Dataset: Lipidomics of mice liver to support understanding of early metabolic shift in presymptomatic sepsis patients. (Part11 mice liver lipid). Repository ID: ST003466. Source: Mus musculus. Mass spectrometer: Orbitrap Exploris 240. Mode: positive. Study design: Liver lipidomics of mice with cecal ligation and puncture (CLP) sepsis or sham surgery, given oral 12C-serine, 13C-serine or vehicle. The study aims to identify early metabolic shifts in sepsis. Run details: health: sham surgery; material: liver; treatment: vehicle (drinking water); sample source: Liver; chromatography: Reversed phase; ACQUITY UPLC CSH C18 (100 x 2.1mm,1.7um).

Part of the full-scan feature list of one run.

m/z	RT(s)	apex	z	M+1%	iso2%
833.747	982	6.4e5	-	-	-
913.893	982	2.1e5	-	-	-
856.819	982	4.9e5	-	-	-
855.814	982	4.8e5	-	-	-
827.710	982	4.4e5	1	67	-
879.819	982	3.4e5	-	-	-
864.801	982	2.5e5	-	-	-
973.800	982	2.5e5	2	146	-
869.700	983	1.9e6	1	51	23
822.755	983	1.1e6	1	59	-
796.739	983	9.8e5	1	64	-
852.801	983	6.4e5	1	52	-
801.694	983	3.9e5	-	-	-
843.684	983	2.1e5	-	-	-
701.524	983	3.8e5	-	-	-
371.101	983	2.8e5	-	-	-
682.179	983	2.7e5	-	-	-
924.737	984	5.0e5	-	-	-
937.700	984	3.9e5	-	-	-
804.489	984	3.2e5	-	-	-
810.601	984	2.9e5	-	-	-
764.572	984	2.2e5	-	-	-
558.422	984	2.0e5	-	-	-
214.090	984	1.9e5	-	-	-
947.737	985	9.6e5	1	54	-
915.814	985	8.5e5	-	-	-
964.718	985	7.7e5	1	56	-
888.803	985	5.8e5	1	73	-
914.818	985	4.7e5	-	-	-
700.596	985	3.6e5	-	-	-
660.488	985	3.1e5	-	-	-
739.885	985	2.9e5	3	90	-
452.395	985	2.9e5	-	-	-
1006.717	985	2.5e5	-	-	-
424.363	985	2.4e5	-	-	-
514.395	985	2.2e5	-	-	-
820.599	985	2.2e5	-	-	-
368.425	985	2.2e5	-	-	-
798.744	985	2.2e5	-	-	-
658.511	985	2.0e5	-	-	-
952.700	985	1.9e5	-	-	-
992.737	985	1.9e5	-	-	-
798.261	985	1.8e5	-	-	-
584.473	985	1.8e5	-	-	-
203.086	985	7.1e5	-	-	-
970.877	985	5.4e5	1	65	-
973.744	985	5.1e5	1	50	-
938.703	985	4.0e5	1	89	-
331.248	985	3.4e5	-	-	-
710.394	985	3.3e5	-	-	-
760.463	985	2.8e5	-	-	-
931.914	985	2.8e5	-	-	-
817.609	985	2.5e5	-	-	-
750.557	985	2.3e5	-	-	-
600.468	985	2.1e5	-	-	-
759.230	985	1.9e5	-	-	-
672.411	985	1.8e5	-	-	-
300.145	986	6.6e5	-	-	-
963.714	986	3.7e5	-	-	-
681.483	986	2.7e5	-	-	-
598.453	986	2.1e5	-	-	-
388.254	986	2.0e5	-	-	-
332.331	986	1.9e5	-	-	-
758.222	986	1.9e5	-	-	-
521.327	986	1.8e5	-	-	-
982.880	987	1.6e6	1	72	-
968.864	987	8.0e5	1	62	-
990.731	987	2.2e5	-	-	-
406.121	987	2.1e5	-	-	-
931.774	987	1.2e6	1	66	-
1174.331	987	3.3e5	2	186	-
949.751	987	1.9e5	-	-	-
976.832	989	2.1e5	1	70	-
955.772	989	3.6e5	1	61	-
1006.879	989	2.7e5	1	67	-
971.747	989	2.6e5	1	65	-
929.759	989	2.1e5	1	65	-
810.755	991	5.4e5	1	58	18
866.818	991	4.1e5	1	57	16
815.710	991	3.5e5	1	52	21
867.742	991	3.4e5	1	68	-
841.726	991	1.8e5	1	58	-
862.786	992	5.6e5	1	59	-
836.770	992	2.5e5	-	-	-
957.789	992	2.2e5	1	65	39
1008.894	992	2.0e5	1	67	43
687.548	993	4.1e5	1	50	-
671.574	993	3.2e5	1	52	-
888.802	993	1.1e6	1	57	-
893.757	993	7.3e5	1	54	18
944.864	993	7.1e5	1	64	-
909.731	993	4.0e5	1	57	25
970.879	993	2.9e5	1	67	-
1211.340	993	1.9e5	2	226	-
914.817	994	4.9e5	1	68	-
705.583	994	3.1e5	-	-	-
919.773	994	2.9e5	1	61	-
1248.848	999	3.4e5	2	193	-
778.916	999	1.8e5	-	-	-
855.741	1000	1.5e6	1	63	20
871.715	1000	7.3e5	1	64	24
892.833	1000	6.5e5	1	76	-
840.124	1000	2.3e5	-	-	-
944.864	1001	1.9e6	1	66	28
930.846	1001	1.7e6	1	60	-
824.770	1001	1.4e6	1	55	17
880.832	1001	1.1e6	1	57	15
829.725	1001	7.0e5	1	54	13
917.829	1001	2.9e5	-	-	-
845.700	1001	2.5e5	1	79	-
943.844	1001	1.8e5	-	-	-
984.895	1001	1.1e6	1	87	34
949.761	1001	6.0e5	1	64	32
970.880	1001	3.7e5	1	78	-
866.818	1001	3.0e5	1	68	-
203.086	1001	2.4e5	-	-	-
933.789	1002	9.4e5	1	64	23
782.576	1002	1.7e5	-	-	-
1285.859	1005	2.5e5	2	167	-
843.742	1009	2.0e5	1	67	21
838.786	1009	3.2e5	1	69	-
890.816	1009	2.6e5	1	69	-
864.800	1009	1.8e5	1	56	-
894.849	1010	3.6e5	1	57	23
946.880	1010	2.6e5	1	56	28
1322.869	1010	1.8e5	2	140	-
675.678	1011	1.5e6	1	50	12
680.634	1011	8.5e5	1	48	10
1354.251	1011	5.2e5	1	94	54
696.608	1011	3.9e5	1	53	-
1337.265	1011	3.6e5	-	-	-
1332.319	1011	2.6e5	-	-	-
1026.996	1011	2.1e5	1	78	-
1331.233	1012	5.1e5	1	92	47
1326.279	1012	4.4e5	1	114	50
960.895	1016	4.8e5	1	68	25
930.848	1016	4.1e5	1	63	-
925.762	1016	2.7e5	1	62	32
935.805	1016	2.5e5	1	65	28
904.833	1017	8.4e5	1	66	33
878.817	1017	5.7e5	1	64	-
909.788	1017	5.6e5	1	59	21
883.772	1017	3.7e5	1	65	16
934.879	1017	3.3e5	1	64	22
986.911	1017	2.1e5	1	68	30
899.746	1017	1.8e5	1	66	-
946.880	1017	1.8e5	-	-	-
852.801	1017	6.2e5	1	68	18
857.757	1017	4.6e5	1	52	18
908.864	1017	4.1e5	1	61	18
873.730	1017	1.9e5	1	61	-
1397.387	1019	1.8e5	2	137	-
880.832	1033	5.0e5	1	55	19
936.896	1033	3.3e5	1	63	25
885.788	1033	3.0e5	1	62	24
964.927	1046	2.1e5	1	66	-
908.864	1047	2.9e5	1	63	23
913.821	1047	1.9e5	1	63	-
371.240	1121	7.2e5	-	-	-
548.504	1146	3.0e5	-	-	-
228.105	1166	9.0e5	-	-	-
245.100	1180	2.3e5	-	-	-
243.942	1208	2.6e5	-	-	-
540.447	1221	1.8e5	-	-	-
721.579	1238	3.9e5	-	-	-
294.939	1242	2.3e5	-	-	-
722.582	1244	1.9e5	-	-	-
685.436	1248	2.4e5	-	-	-
216.923	1257	5.0e5	-	-	-
420.885	1259	2.7e5	-	-	-
556.860	1259	2.0e5	-	-	-
352.898	1259	1.9e5	-	-	-
360.363	1260	1.4e6	1	31	4
488.873	1260	2.3e5	-	-	-
624.847	1260	2.0e5	-	-	-
217.105	1260	2.5e5	-	-	-
692.835	1260	1.8e5	-	-	-
362.926	1261	6.4e5	1	7	-
295.957	1261	3.7e5	-	-	-
340.932	1261	2.0e5	-	-	-
226.951	1261	1.9e6	1	4	-
430.914	1261	9.6e5	1	8	-
498.901	1261	6.3e5	1	7	-
566.889	1261	6.0e5	1	8	-
634.876	1261	5.5e5	1	9	-
242.925	1261	3.2e5	-	-	-
395.411	1261	3.1e5	1	26	-
838.839	1261	2.5e5	-	-	-
446.888	1261	2.0e5	-	-	-
272.944	1262	5.0e5	1	13	13
702.864	1262	4.2e5	1	14	-
408.919	1262	3.5e5	1	20	12
770.851	1262	3.3e5	-	-	-
628.859	1262	2.5e5	1	19	-
612.882	1262	2.5e5	1	22	18
560.871	1262	2.4e5	-	-	-
476.907	1262	2.3e5	1	21	-
696.846	1262	2.2e5	1	19	-
346.009	1262	1.9e5	-	-	-
680.869	1262	1.9e5	-	-	-
906.827	1262	1.9e5	-	-	-
304.895	1262	1.8e5	-	-	-
288.922	1263	7.2e5	-	-	-
424.897	1263	3.4e5	-	-	-
492.884	1263	2.7e5	-	-	-
544.894	1263	2.1e5	-	-	-
220.935	1263	1.8e5	-	-	-
300.895	1264	2.2e5	-	-	-
